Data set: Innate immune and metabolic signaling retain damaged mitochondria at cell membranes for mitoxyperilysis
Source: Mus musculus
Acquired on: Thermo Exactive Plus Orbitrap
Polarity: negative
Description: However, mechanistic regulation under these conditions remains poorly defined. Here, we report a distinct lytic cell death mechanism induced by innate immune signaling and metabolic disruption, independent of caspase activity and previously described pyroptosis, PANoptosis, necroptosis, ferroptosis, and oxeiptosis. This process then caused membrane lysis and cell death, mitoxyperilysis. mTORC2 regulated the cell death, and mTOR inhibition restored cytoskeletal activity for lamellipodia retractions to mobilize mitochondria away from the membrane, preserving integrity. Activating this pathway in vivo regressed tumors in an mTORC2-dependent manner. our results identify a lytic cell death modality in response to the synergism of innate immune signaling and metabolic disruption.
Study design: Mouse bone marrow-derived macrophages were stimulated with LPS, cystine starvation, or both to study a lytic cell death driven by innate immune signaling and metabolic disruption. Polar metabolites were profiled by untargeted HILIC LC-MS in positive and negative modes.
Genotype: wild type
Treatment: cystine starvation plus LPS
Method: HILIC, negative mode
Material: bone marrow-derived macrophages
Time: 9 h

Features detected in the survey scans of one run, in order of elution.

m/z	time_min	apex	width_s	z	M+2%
428.873	42.29	6.5e4	10	-	-
430.870	42.29	5.6e4	10	-	-
207.139	42.29	4.8e4	7	-	-
401.664	42.29	4.3e4	69	-	-
403.661	42.29	3.8e4	57	-	-
303.765	42.29	3.8e4	82	-	-
318.724	42.29	3.2e4	30	-	-
215.051	42.33	2.1e5	10	-	-
196.994	42.33	1.8e5	77	-	-
482.254	42.33	1.4e5	32	1	-
227.005	42.33	1.2e5	82	-	-
233.027	42.33	1.1e5	12	-	-
206.155	42.33	1.1e5	10	-	-
144.045	42.33	5.4e4	15	-	-
191.108	42.33	3.1e4	17	-	-
220.853	42.33	3.0e4	30	-	-
311.295	42.33	2.9e4	37	-	-
338.773	42.37	9.9e4	67	-	-
167.983	42.37	6.3e4	74	-	-
240.871	42.37	3.8e4	47	-	-
169.066	42.37	3.8e4	12	-	-
307.077	42.41	7.5e4	17	1	-
289.087	42.41	6.4e4	20	-	-
173.957	42.41	4.8e4	97	-	-
240.875	42.45	4.9e4	57	-	-
256.961	42.45	4.0e4	82	-	-
258.052	42.45	3.8e4	10	-	-
150.002	42.45	2.8e4	15	-	-
391.288	42.49	5.7e5	22	1	3
483.262	42.49	3.8e4	22	-	-
367.244	42.49	3.5e4	25	-	-
340.771	42.49	3.4e4	49	-	-
232.924	42.53	8.3e4	74	-	-
205.850	42.53	3.4e4	54	-	-
292.891	42.53	2.7e4	49	-	-
163.839	42.62	5.7e4	47	-	-
465.307	42.66	3.5e5	25	1	7
158.847	42.66	1.8e5	45	-	-
220.971	42.66	1.1e5	67	-	-
161.842	42.66	7.4e4	47	-	-
286.912	42.66	5.0e4	40	-	-
760.517	42.66	3.7e4	94	1	-
830.477	42.66	3.0e4	45	-	-
244.961	42.66	2.7e4	67	-	-
187.861	42.70	4.9e5	62	-	-
189.858	42.70	2.7e5	74	-	-
208.934	42.70	1.4e5	52	-	-
143.865	42.70	1.0e5	72	-	-
441.263	42.70	5.8e4	27	-	-
156.001	42.70	4.9e4	164	-	-
191.855	42.70	3.7e4	42	-	-
141.868	42.74	1.7e5	72	-	-
210.931	42.74	6.6e4	55	-	-
94.981	42.78	6.5e5	117	-	-
287.994	42.82	5.5e4	84	-	-
222.968	42.82	4.0e4	67	-	-
843.993	42.87	8.9e4	47	2	-
813.981	42.91	9.0e4	47	-	-
398.104	42.91	3.2e4	57	-	-
788.548	42.95	9.5e4	112	1	-
164.839	42.95	5.2e4	40	-	-
236.176	42.95	4.6e4	12	-	-
799.966	42.95	3.0e4	52	2	-
208.145	42.99	3.5e4	22	-	-
99.006	42.99	2.9e4	157	-	-
814.483	43.07	8.0e4	55	-	-
268.800	43.07	4.0e4	90	-	-
76.970	43.11	8.3e4	127	-	-
191.859	43.15	2.8e4	50	-	-
270.798	43.15	2.7e4	100	-	-
189.861	43.20	3.7e4	55	-	-
814.984	43.24	4.3e4	47	-	-
266.803	43.24	2.9e4	75	-	-
92.977	43.24	2.8e4	102	-	-
193.171	43.28	4.4e4	12	-	-
216.880	43.36	3.0e4	52	-	-
710.317	43.40	4.7e4	40	1	-
255.822	43.49	1.4e5	67	-	-
171.832	43.49	3.7e4	40	-	-
197.808	43.61	1.4e5	77	-	-
738.348	43.61	7.3e4	42	1	-
259.816	43.61	4.3e4	75	-	-
235.007	43.61	2.9e4	35	-	-
257.819	43.65	1.3e5	67	-	-
195.811	43.65	1.1e5	62	-	-
199.805	43.65	6.1e4	82	-	-
176.984	43.65	3.2e4	110	-	-
243.899	43.69	4.1e4	57	-	-
766.380	43.74	7.1e4	47	1	-
171.832	43.74	2.9e4	20	-	-
230.828	43.78	3.4e4	120	-	-
132.929	44.11	1.2e5	105	-	-
171.832	44.11	4.9e4	23	-	-
171.832	44.24	3.2e4	23	-	-
